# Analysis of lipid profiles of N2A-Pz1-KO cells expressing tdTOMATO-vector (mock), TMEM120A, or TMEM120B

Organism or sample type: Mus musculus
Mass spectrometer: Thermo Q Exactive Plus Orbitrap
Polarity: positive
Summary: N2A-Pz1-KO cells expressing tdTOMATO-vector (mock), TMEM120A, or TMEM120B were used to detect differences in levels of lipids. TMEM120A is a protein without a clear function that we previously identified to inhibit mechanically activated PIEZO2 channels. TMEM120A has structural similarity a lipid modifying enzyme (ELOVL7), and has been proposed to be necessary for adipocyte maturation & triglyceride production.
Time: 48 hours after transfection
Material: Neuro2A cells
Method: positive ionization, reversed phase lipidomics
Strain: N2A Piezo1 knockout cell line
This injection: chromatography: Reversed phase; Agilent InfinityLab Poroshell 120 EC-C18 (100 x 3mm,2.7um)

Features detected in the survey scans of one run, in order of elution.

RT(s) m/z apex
578 285.2418 7.1e5
578 289.2731 5.0e5
578 636.2947 4.1e5
578 406.3884 3.0e5
578 267.2313 3.0e5
578 1072.7280 3.0e5
578 549.3141 2.6e5
578 636.4224 2.6e5
578 343.2109 2.3e5
578 269.2258 1.8e5
579 552.3289 7.8e5
579 523.3373 5.3e5
579 451.2795 4.9e5
579 760.5762 4.6e5
579 306.2996 4.2e5
579 658.2767 1.9e5
579 638.2950 1.8e5
580 560.3104 1.6e6
580 522.3849 4.9e5
580 698.4591 3.8e5
580 609.4588 3.0e5
580 805.0103 2.4e5
580 665.4852 2.3e5
580 1052.7523 2.0e5
580 544.8379 2.0e5
580 629.3139 1.9e5
581 464.2920 1.6e6
581 522.3781 1.4e6
581 363.1713 7.8e5
581 626.3396 4.0e5
581 547.3456 3.2e5
581 522.3948 2.6e5
581 699.3705 2.3e5
581 453.4408 1.9e5
581 450.2761 1.6e6
581 492.3079 1.2e6
581 522.3253 4.7e5
581 681.3595 4.6e5
581 320.2790 4.5e5
581 254.2473 3.5e5
581 439.4252 2.4e5
581 506.3594 2.2e5
581 690.4308 2.2e5
581 304.2557 1.8e5
582 325.2342 5.2e5
582 544.3149 2.9e5
582 286.2452 2.3e5
582 504.2886 1.9e5
582 480.2777 1.8e5
583 482.4041 1.6e6
583 716.5505 6.6e5
583 408.2292 2.5e5
583 385.1533 2.4e5
583 320.3153 2.3e5
583 1030.6812 2.2e5
583 596.3704 2.0e5
584 275.2575 1.6e6
584 297.2391 5.8e5
584 581.4282 5.1e5
584 567.4125 4.0e5
584 522.3872 3.3e5
584 1005.5897 3.1e5
584 464.3579 2.4e5
584 534.2269 2.2e5
584 293.2873 2.1e5
584 610.4070 2.0e5
585 1023.6371 1.8e6
585 983.6086 1.2e6
585 981.5901 9.8e5
585 640.4175 7.5e5
585 352.3203 7.1e5
585 638.4017 4.2e5
585 1008.6987 2.7e5
585 735.4064 2.6e5
585 522.3225 2.5e5
585 539.3337 2.4e5
585 360.2315 2.1e5
585 1004.5756 2.0e5
585 660.4223 1.9e5
585 443.3336 1.9e5
586 281.2471 3.9e5
586 692.4485 3.2e5
586 518.2637 2.6e5
586 486.3452 2.2e5
586 337.1555 2.0e5
586 344.3154 1.8e5
586 1460.8904 1.8e5
586 1051.6695 1.7e5
586 292.2840 9.7e5
586 587.3547 9.6e5
586 770.4801 9.4e5
586 480.2938 9.1e5
586 276.2608 3.2e5
586 463.3001 1.8e5
587 1003.7068 9.1e5
587 480.3320 3.6e5
587 482.3379 3.5e5
587 286.2734 1.9e5
587 580.5399 1.9e5
588 672.5244 8.2e5
588 439.2814 3.9e5
588 963.7121 2.9e5
588 1003.5723 2.6e5
588 347.2616 2.5e5
588 1025.6881 2.1e5
589 438.3783 1.5e6
589 650.4381 8.4e5
589 694.4644 7.9e5
589 961.6598 5.8e5
589 524.2720 5.8e5
589 983.6417 5.2e5
589 456.3077 3.3e5
589 667.4774 3.1e5
589 308.2578 2.7e5
589 395.3555 2.6e5
589 662.4379 2.2e5
590 554.3232 1.1e6
590 269.0989 1.0e6
590 594.3521 4.5e5
590 508.3560 2.0e5
591 346.2583 1.1e6
591 421.2707 7.3e5
591 512.3340 5.6e5
591 654.4331 1.6e6
591 482.3453 3.9e5
591 520.3160 3.4e5
591 242.2473 3.0e5
591 573.5363 2.1e5
592 628.4984 9.2e5
592 532.3373 4.7e5
592 586.3446 1.8e5
592 390.3360 1.8e5
593 394.3521 1.2e6
593 676.4149 3.1e5
593 645.4648 2.2e5
594 309.2394 1.5e6
594 555.3267 3.8e5
594 550.3757 3.2e5
594 695.4678 3.0e5
594 1009.6234 2.7e5
594 554.1752 2.5e5
594 358.3098 2.3e5
594 464.4305 2.1e5
594 677.4572 1.8e5
594 716.4463 1.8e5
595 438.2974 9.0e5
595 237.2209 8.9e5
595 385.2918 6.6e5
595 578.3449 2.4e5
596 346.2946 7.3e5
596 287.2575 6.4e5
596 380.3365 3.8e5
596 311.2578 3.3e5
596 552.3054 9.9e5
596 374.3623 7.5e5
596 363.3099 4.0e5
596 219.2104 3.7e5
596 412.4143 2.8e5
596 623.4520 2.3e5
596 317.2471 2.1e5
597 584.4724 1.1e6
597 329.2681 8.6e5
597 462.2960 7.0e5
597 332.3153 5.2e5
597 365.3045 2.1e5
598 310.2427 2.5e5
598 601.4390 1.7e5
599 351.2500 9.2e5
599 514.3498 6.3e5
599 401.3733 5.3e5
599 506.3597 1.7e5
600 492.3313 2.4e5
600 562.4098 2.2e5
600 375.3656 2.0e5
601 668.4492 4.1e5
601 579.9274 1.8e5
601 251.1250 1.8e5
601 350.3260 6.6e5
601 652.4543 3.2e5
601 674.4377 1.7e5
602 536.3705 1.8e6
602 411.1715 6.5e5
602 604.3943 4.9e5
602 263.2366 4.7e5
602 454.3886 4.0e5
602 558.3528 3.3e5
603 302.2450 1.4e6
603 540.4465 1.1e6
603 325.3209 5.9e5
603 676.4538 3.8e5
603 513.2954 1.7e5
604 420.4043 2.5e5
604 333.2994 2.1e5
604 259.2053 1.9e5
605 582.4124 1.9e6
605 420.3314 3.3e5
605 340.3934 2.8e5
605 557.4127 1.8e5
606 279.2315 5.0e5
606 297.2784 9.6e5
